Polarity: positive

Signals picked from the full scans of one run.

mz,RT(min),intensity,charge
319.139,3.86,4.2e2,-
532.995,3.86,2.0e2,1
161.078,3.86,1.9e2,-
334.014,3.86,1.8e2,-
538.985,3.86,1.6e2,1
207.134,3.94,6.1e2,1
382.137,4.08,3.3e2,-
337.074,4.09,2.0e2,-
172.094,4.10,3.3e2,-
554.168,4.10,2.2e2,-
303.137,4.10,1.7e2,-
218.100,4.10,1.7e2,-
663.136,4.12,1.8e2,1
193.044,4.14,1.0e3,1
380.021,4.14,2.8e2,-
231.974,4.14,2.1e2,1
424.013,4.14,1.7e2,-
709.046,4.14,1.6e2,-
235.626,4.19,4.4e2,-
235.842,4.19,1.6e2,-
595.157,4.20,3.4e3,1
433.107,4.20,4.6e2,-
705.123,4.20,1.7e2,-
701.176,4.21,5.5e2,-
379.047,4.21,5.0e2,1
703.164,4.21,2.6e2,-
340.154,4.21,2.0e2,-
231.046,4.21,2.0e2,1
127.038,4.21,1.8e2,-
699.175,4.21,1.8e2,-
1023.303,4.21,1.7e2,-
443.292,4.28,1.8e2,-
115.963,4.36,3.8e2,-
365.114,4.41,1.9e2,-
383.137,4.41,1.1e3,-
384.135,4.41,4.7e2,1
206.078,4.41,1.9e2,-
207.135,4.49,3.5e2,-
347.164,4.54,3.8e2,-
678.112,4.54,1.6e2,-
